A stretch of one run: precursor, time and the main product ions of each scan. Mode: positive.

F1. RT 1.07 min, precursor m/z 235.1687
**++++ (60-100%)** 217.1131	175.1141	189.1090
**+++ (25-60%)** 173.1129	215.0943	191.1130
**++ (5-25%)** 163.1470	193.0166	207.0563	161.1000	149.0576	199.1131	176.0728	159.0782	187.1121	220.0265	135.0942	157.0638

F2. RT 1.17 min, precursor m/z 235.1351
**++++ (60-100%)** 175.0822	217.1073	215.1080	189.1181
**+++ (25-60%)** 173.0483	191.1514	163.2018
**++ (5-25%)** 193.0005	174.0719	159.0869	123.0728	161.0801	157.0650	135.0534	176.1233	199.1941	207.1735	205.0421

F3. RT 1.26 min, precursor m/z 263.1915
**++++ (60-100%)** 245.1358	199.1257
**+++ (25-60%)** 227.1122	189.0617	217.1242	207.0277	161.1375	203.1146
**++ (5-25%)** 235.0478	157.1533	143.0355	163.0787	177.0980	220.0700	119.0723	145.0928	159.0829	123.1334

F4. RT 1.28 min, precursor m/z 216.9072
**++++ (60-100%)** 161.0921	121.1353
**+++ (25-60%)** 172.9871	119.0842	187.1415
**++ (5-25%)** 197.0179	170.9429	145.0331	144.1469	156.0530	189.1553	157.0218	197.2296	168.9593	200.8533	159.0462	137.0535	182.0535

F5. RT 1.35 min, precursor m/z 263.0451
**++++ (60-100%)** 245.1205	227.1139
**+++ (25-60%)** 189.1073	161.1214	217.1469	199.1823	177.0660
**++ (5-25%)** 207.0561	220.0505	157.0628	171.0665	203.1371	145.0916	143.0876	105.1147	175.0606	204.0152	159.1569

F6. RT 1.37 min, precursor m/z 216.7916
**++++ (60-100%)** 161.1210	159.1487
**+++ (25-60%)** 173.0882	197.0979	199.1164
**++ (5-25%)** 145.0833	187.0992	121.0816	155.0093	147.0217	188.8974	114.0856	187.9587	144.0532	201.2449	157.0530	108.0833	170.8655

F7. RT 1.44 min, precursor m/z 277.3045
**++++ (60-100%)** 259.1664	217.1961
**+++ (25-60%)** 241.1862	163.1420
**++ (5-25%)** 235.1729	231.1548	187.1420	233.1701	205.0894	260.1377	161.1242	218.1632	171.1030
**+ (0-5%)** 185.1596	215.1197	121.0521	213.0870	189.1060

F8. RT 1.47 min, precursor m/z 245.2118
**++++ (60-100%)** 227.1581	199.1308	217.0921	185.0931	203.1013	215.1152	175.1166
**+++ (25-60%)** 159.0756	209.1559	171.2223	189.0385	173.1276	187.1154	201.0494
**++ (5-25%)** 135.0775	145.0815	120.0598	225.0064

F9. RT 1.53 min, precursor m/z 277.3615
**++++ (60-100%)** 259.1713	217.1756
**+++ (25-60%)** 241.1579	163.1393
**++ (5-25%)** 235.1368	205.1206	233.1655	231.1870	187.1436	260.1873	161.1453	218.2375	242.1807
**+ (0-5%)** 145.0979	175.1716	258.0810	164.1711	189.1975

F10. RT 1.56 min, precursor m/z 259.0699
**++++ (60-100%)** 241.2273
**+++ (25-60%)** 187.1372	163.1120	185.1108
**++ (5-25%)** 189.0937	137.1711	214.9562	113.1355	157.1152	223.0329	213.1452	198.9837	230.1954	201.1156	174.0065	231.1353	111.0565	239.1714

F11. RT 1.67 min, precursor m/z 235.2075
**++++ (60-100%)** 217.1029	175.0878	189.1174
**+++ (25-60%)** 173.0978	215.1136	191.0777
**++ (5-25%)** 193.0452	163.1460	159.0849	161.1376	207.1333	199.1824	147.0393	145.1473	123.1327	220.0131	157.0513	179.1390

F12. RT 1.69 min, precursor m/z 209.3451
**++++ (60-100%)** 191.0825	173.0845
**++ (5-25%)** 163.0829	135.0857	145.1383	161.2091
**+ (0-5%)** 188.9487	191.9920	189.1713	165.0923	174.0760

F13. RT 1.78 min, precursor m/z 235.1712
**++++ (60-100%)** 175.1153	217.0613	215.1191
**+++ (25-60%)** 189.1236	173.0668	191.0653	161.0681	163.1244
**++ (5-25%)** 220.0405	135.1297	193.0536	216.0988	159.0250	207.0599	165.0658	147.0902	176.1258	121.1339

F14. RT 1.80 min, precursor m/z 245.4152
**++++ (60-100%)** 227.1080	217.1515
**+++ (25-60%)** 159.1214	199.1094	189.0956	209.1418	175.0837	120.1081	203.0751	173.1408
**++ (5-25%)** 185.0836	157.1680	187.0923	161.0893	177.0774	171.1384	143.0776	167.0733

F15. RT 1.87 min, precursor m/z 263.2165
**++++ (60-100%)** 245.0765	227.0975	161.1356
**+++ (25-60%)** 189.0587	199.1371	177.0749	217.1064	207.0768
**++ (5-25%)** 163.0928	185.1256	220.0074	204.0307	173.1500	145.0500	181.1058	159.0793	157.0938	165.1666

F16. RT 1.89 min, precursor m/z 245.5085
**++++ (60-100%)** 227.1122	217.1576
**+++ (25-60%)** 201.0872	199.1314	185.0721	171.1667	120.0890	189.1028	143.0681	119.1355	203.0744
**++ (5-25%)** 159.0632	209.0889	173.1699	157.0544	177.1530	187.0759	160.9729

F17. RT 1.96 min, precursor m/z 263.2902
**++++ (60-100%)** 245.1290
**+++ (25-60%)** 227.1178	199.1297	217.1523	189.0969	161.1248
**++ (5-25%)** 207.0487	143.1109	177.0881	119.0893	243.0368	204.0832	209.1848	163.1569	205.0606	171.1525	107.0565	159.0927

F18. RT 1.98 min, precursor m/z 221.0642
**++++ (60-100%)** 200.8851	119.1416	201.8544	203.0774
**+++ (25-60%)** 111.0962	107.1371	192.0326	158.9906	201.1567
**++ (5-25%)** 151.1223	193.0221	190.9902	202.0999	165.0838	149.1154	121.0529	153.1156	147.1467

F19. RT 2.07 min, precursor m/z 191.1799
**++++ (60-100%)** 173.0819
**+++ (25-60%)** 149.1078	145.1210	135.1093	147.0443
**++ (5-25%)** 163.1032	121.0658	155.0491	135.8966
**+ (0-5%)** 157.9409	174.0573	171.1225	161.0300

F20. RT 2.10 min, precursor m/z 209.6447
**++++ (60-100%)** 191.0891
**+++ (25-60%)** 135.0918
**++ (5-25%)** 173.0785
**+ (0-5%)** 149.0831	145.0887	147.0623	163.0770

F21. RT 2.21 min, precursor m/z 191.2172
**++++ (60-100%)** 173.0957
**+++ (25-60%)** 149.1171
**++ (5-25%)** 147.0534	163.1276	145.0553	135.1040	119.0450
**+ (0-5%)** 155.0846	161.1850	147.8656	121.0919	151.0215	148.0922	160.9932	106.9908

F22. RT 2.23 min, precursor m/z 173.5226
**++++ (60-100%)** 145.1468
**++ (5-25%)** 148.9884	130.8328	157.9905
**+ (0-5%)** 150.0092

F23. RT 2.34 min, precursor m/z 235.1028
**++++ (60-100%)** 175.0932	217.1162	215.1271	173.0806	189.1057
**+++ (25-60%)** 191.0932	199.0921
**++ (5-25%)** 161.1163	159.0695	193.0213	147.0852	207.0187	187.1567	165.0445	135.1321	220.0918	157.0935	119.1219

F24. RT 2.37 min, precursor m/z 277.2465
**++++ (60-100%)** 259.1915	217.1443	241.1842
**+++ (25-60%)** 163.1774
**++ (5-25%)** 233.1929	235.1496	187.0991	161.1136	205.1387	145.1185	260.1629	231.1415	215.1230	171.0595	137.1250
**+ (0-5%)** 189.1098	121.1550	107.1290

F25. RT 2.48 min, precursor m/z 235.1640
**++++ (60-100%)** 217.1223	175.1281
**+++ (25-60%)** 215.1047	189.0706	173.0446	163.1479
**++ (5-25%)** 191.1160	157.1416	159.0851	199.0662	161.0468	207.0734	176.1185	187.2048	165.0413	133.1151	177.1032	193.0836

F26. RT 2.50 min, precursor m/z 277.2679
**++++ (60-100%)** 259.1548	217.1616	241.1562
**+++ (25-60%)** 163.1540
**++ (5-25%)** 235.1358	231.1006	233.1722	187.1337	161.1424	205.1487	260.1325	159.1084	137.1486	121.1400	145.1883	248.0517	147.1426
**+ (0-5%)** 215.1048

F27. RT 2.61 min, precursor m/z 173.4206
**++++ (60-100%)** 143.0531	131.0770	154.8652
**+++ (25-60%)** 148.8969
**++ (5-25%)** 153.1097

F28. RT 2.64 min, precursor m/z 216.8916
**++++ (60-100%)** 161.1021	173.0318
**+++ (25-60%)** 188.9282	197.0994	121.1302	159.1755	133.9906	143.0531	199.0133
**++ (5-25%)** 133.1154	137.1781	108.9907	123.1466	185.1156	175.8658	200.1451	156.9902	188.0846

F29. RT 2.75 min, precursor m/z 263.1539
**++++ (60-100%)** 245.1079	227.0903
**+++ (25-60%)** 199.1575	207.0258	161.0387
**++ (5-25%)** 217.1384	220.0881	177.0971	185.1443	145.1203	189.1153	119.0393	171.1820	173.1145	215.0898	209.0990	143.0814	175.1351

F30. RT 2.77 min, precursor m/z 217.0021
**++++ (60-100%)** 161.1373	187.1173
**+++ (25-60%)** 197.0891	200.9542	199.0850	119.1203
**++ (5-25%)** 143.0844	159.0191	173.0740	147.1401	198.8712	170.9103	189.1996	157.1609	178.9925	133.1541	131.1683	158.1154

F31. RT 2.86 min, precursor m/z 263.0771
**++++ (60-100%)** 245.0907	227.1289
**+++ (25-60%)** 217.0966	161.1166	199.1413	203.1214	207.0659	220.0441	243.0807	189.0517	233.1171
**++ (5-25%)** 159.0898	235.0982	187.1075	175.1530	185.1420	157.1081	133.0517

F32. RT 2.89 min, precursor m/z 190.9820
**++++ (60-100%)** 173.0762
**++ (5-25%)** 147.0179	148.9357	145.0829	163.0968	149.0887	161.1926	171.0747	173.9979	135.0966
**+ (0-5%)** 131.1559	133.1154	162.0495	159.1158	115.0218	187.8027

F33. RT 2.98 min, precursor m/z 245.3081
**++++ (60-100%)** 227.1214	217.1236
**+++ (25-60%)** 203.1162	189.0969	161.0687	215.0378	175.1189	159.1568	225.1439	199.1424	171.0695
**++ (5-25%)** 185.0770	120.0702	197.0302	135.0124	200.0715	183.0778	187.0253

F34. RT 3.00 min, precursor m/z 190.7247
**++++ (60-100%)** 161.0729
**++ (5-25%)** 171.0297	162.0472	174.0503	147.0598	149.0929	133.1328
**+ (0-5%)** 131.0840	173.1058	120.1466	144.1467

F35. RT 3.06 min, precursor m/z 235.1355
**++++ (60-100%)** 175.0787	217.0776	189.1369
**+++ (25-60%)** 215.1224	173.1082	191.0861
**++ (5-25%)** 161.0816	137.1508	163.0949	199.0721	147.0508	207.0669	159.1230	176.0816	133.1270	123.1010	165.0444	193.1268

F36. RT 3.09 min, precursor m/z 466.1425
**++++ (60-100%)** 404.0215	389.0545	422.0434	407.0552
**+++ (25-60%)** 448.1179	278.9799	405.0535	437.0683	449.0516	390.0105	423.0421
**++ (5-25%)** 438.0304	440.0265	432.9954	276.9623	423.8641	403.0755	235.9281

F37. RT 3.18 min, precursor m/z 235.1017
**++++ (60-100%)** 175.1193	217.0998	173.0953	189.1433
**+++ (25-60%)** 215.0924
**++ (5-25%)** 163.1436	191.0940	176.1550	193.0811	199.1269	161.0661	207.1491	159.1187	131.0196	123.1387	216.0960	165.0455	157.1335

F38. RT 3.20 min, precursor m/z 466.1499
**++++ (60-100%)** 448.1176	440.0462
**+++ (25-60%)** 421.0084	429.9816	407.8939	449.9207	404.0152	449.1411	389.1113	439.2513	454.4027	410.9691	406.9576	300.8039	305.0227	447.0225	438.0670	413.1473

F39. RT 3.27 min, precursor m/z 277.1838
**++++ (60-100%)** 259.1642	217.1669
**+++ (25-60%)** 241.1968	163.1431
**++ (5-25%)** 235.2054	187.1156	231.1215	233.1137	205.1662	161.1551	159.1214	145.0793	171.0859
**+ (0-5%)** 257.0713	121.0446	215.0691	258.1449	248.0760

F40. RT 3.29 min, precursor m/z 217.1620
**++++ (60-100%)** 121.0828
**+++ (25-60%)** 161.1062	119.0823	159.1367
**++ (5-25%)** 197.1276	187.0526	147.1190	173.0992	155.0425	200.2089	184.0524	107.0798	175.1639	188.0926	199.1522	109.0592	143.1151	122.1150

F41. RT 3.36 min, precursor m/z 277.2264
**++++ (60-100%)** 259.1859
**+++ (25-60%)** 241.1523	217.1842	163.1481
**++ (5-25%)** 231.1167	233.1680	235.1338	187.1198	167.1637	161.0628	205.1936	121.1338	109.0843	215.0681	171.1188
**+ (0-5%)** 257.0835	113.1372	159.0515

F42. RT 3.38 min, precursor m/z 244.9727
**++++ (60-100%)** 199.1475	227.1340	217.1068	215.0948
**+++ (25-60%)** 189.0491	185.1088	147.0857	201.0946	197.0407	120.0980
**++ (5-25%)** 187.1257	159.1352	209.0756	173.0213	123.1471	176.0959	176.9828	225.1126

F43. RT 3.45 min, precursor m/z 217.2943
**++++ (60-100%)** 161.1317	147.1281	197.0840	189.1163	173.0755	119.1577
**+++ (25-60%)** 123.1357	154.9592	122.9719	186.2091	199.9902	194.2097	187.1148
**++ (5-25%)** 199.0728	159.0632	142.9908	156.9904	117.1470

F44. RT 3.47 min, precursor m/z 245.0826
**++++ (60-100%)** 227.0978	189.0387	217.1419
**+++ (25-60%)** 185.1037	215.1814	199.2165	209.0750	173.1853	225.0582	120.0799	171.0834
**++ (5-25%)** 175.1029	157.0622	159.0745	145.1471	143.0881	161.1582	121.1114

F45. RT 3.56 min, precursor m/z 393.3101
**++++ (60-100%)** 300.0825
**+++ (25-60%)** 375.0857	216.0760
**++ (5-25%)** 361.0895	301.0577	376.0558	333.0427	343.0737
**+ (0-5%)** 217.0585	361.9950	374.1345	342.0551	377.2010	268.1238	302.0881	204.0606

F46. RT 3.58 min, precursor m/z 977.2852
**++++ (60-100%)** 727.0167
**+++ (25-60%)** 728.0346	724.8960
**++ (5-25%)** 726.0222	708.9817	770.9831	725.1003	928.9171	931.0795	768.8760	689.0468	930.7934	672.9833	929.6552	705.9969	929.9492	911.4811	671.1543

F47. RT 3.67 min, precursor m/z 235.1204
**++++ (60-100%)** 175.1074	217.1095
**+++ (25-60%)** 215.1169	189.0767	173.0688
**++ (5-25%)** 191.0761	199.0837	161.0964	187.2413	147.0620	163.1320	145.0898	174.0633	193.0815	207.0853	176.0938	109.1174	121.1215

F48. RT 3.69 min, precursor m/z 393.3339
**++++ (60-100%)** 300.0770	375.1078
**+++ (25-60%)** 375.9663	268.1650	301.1673	361.0828	377.1965	216.0531	376.1363
**++ (5-25%)** 267.1481	376.9929	251.0839	374.0310	378.9215	333.9918	316.1426	278.0759	213.0758

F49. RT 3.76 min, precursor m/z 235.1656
**++++ (60-100%)** 175.1266	217.0909	189.1049
**+++ (25-60%)** 173.1042	215.1030	191.1026
**++ (5-25%)** 163.1423	159.0995	161.1023	199.1310	207.1393	216.1428	137.0756	121.0868	145.1026	123.1145	147.0533	205.1454

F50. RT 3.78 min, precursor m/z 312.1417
**++++ (60-100%)** 177.0203
**+++ (25-60%)** 145.0484	188.0188
**++ (5-25%)** 178.0341	295.0206	293.2666	283.1329
**+ (0-5%)** 294.1453	276.9656	176.0335	292.0016	229.1063	206.0775	265.1179	264.2043	117.0710	146.0481	293.0579

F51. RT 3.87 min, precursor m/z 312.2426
**++++ (60-100%)** 145.0493	188.0096	176.9974
**++ (5-25%)** 294.1102	239.0417	257.0394	149.1348	278.1190	286.1468	177.1200	264.1124	127.1154	220.9906	276.1165	267.0033	287.0219	249.1470	146.1155

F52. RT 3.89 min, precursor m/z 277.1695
**++++ (60-100%)** 259.1624	217.1508
**+++ (25-60%)** 241.1726	233.2124	231.1399	163.1012
**++ (5-25%)** 235.1366	187.1069	205.1385	161.1895	260.0553	121.1554	258.2125	246.1596	215.2233	239.1228	248.0529	135.1035

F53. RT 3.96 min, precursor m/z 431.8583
**++++ (60-100%)** 415.2121
**++ (5-25%)** 412.2656	416.1834	413.2524
**+ (0-5%)** 327.1964	177.0892	414.2360

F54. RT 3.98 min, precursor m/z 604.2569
**++++ (60-100%)** 560.0108	489.0881	556.9258	557.9193
**+++ (25-60%)** 584.9026	588.0089	585.2423	567.8656	558.9867	489.9547	462.0793	587.7651	585.8972	461.1927	442.0703	519.9787	226.9112	593.6810

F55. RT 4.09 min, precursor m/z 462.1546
**++++ (60-100%)** 444.0340
**++ (5-25%)** 444.9962	434.0292	416.0540	275.0055	447.0334	445.9318	435.0565	443.0372	429.0270	448.0832
**+ (0-5%)** 429.9989	417.0557	406.0274	259.9209	418.0826	436.1508	445.0784

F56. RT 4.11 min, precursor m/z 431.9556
**++++ (60-100%)** 412.2865
**+++ (25-60%)** 415.2195	413.2648
**++ (5-25%)** 403.1125	394.2816	416.2166	414.2964
**+ (0-5%)** 414.9048	395.2096	414.0198	388.3050	377.0868	358.1340

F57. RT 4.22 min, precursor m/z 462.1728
**++++ (60-100%)** 444.0174
**+++ (25-60%)** 445.0381	434.0431	443.0578	416.2107	446.0853
**++ (5-25%)** 438.9384	274.9762	420.0395	447.0900	392.1800	434.9891	255.1062	350.0023	377.2263	439.8892	431.1398	399.0447

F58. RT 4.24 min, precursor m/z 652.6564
**++++ (60-100%)** 440.1578	244.0664
**++ (5-25%)** 441.2558	245.0810	409.2747	227.1672	634.8781	614.8015	604.8359
**+ (0-5%)** 633.0308	608.1370	560.0541	411.2677	636.0612	370.0829	445.9905	506.1732	600.2126

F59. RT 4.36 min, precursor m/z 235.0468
**++++ (60-100%)** 215.1434	175.1016	217.1204	159.0584
**+++ (25-60%)** 173.0779	191.0968	189.1137
**++ (5-25%)** 199.0829	163.1888	161.1251	235.0455	187.1379	133.1785	216.1368	176.0719	157.0610	147.0531	191.9904

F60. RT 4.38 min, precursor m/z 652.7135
**++++ (60-100%)** 440.1706	244.0988
**+++ (25-60%)** 615.9786	441.2378	636.1426	633.9614
**++ (5-25%)** 645.8344	427.2729	616.8403	615.0269	605.8909	635.0685	617.1932	593.9175	409.1859	363.1306	420.0474	636.7413

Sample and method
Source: Fungi
Mass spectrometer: amaZon X
Preparation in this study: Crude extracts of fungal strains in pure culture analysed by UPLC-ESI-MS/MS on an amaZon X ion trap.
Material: crude extract of pure fungal culture
Method: UPLC-ESI-MS/MS, amaZon X
Setting: root endosphere isolate
Study: Metabolomics-based chemotaxonomy of root endophytic fungi - UPLC-ESI-MS/MS dataset
MassIVE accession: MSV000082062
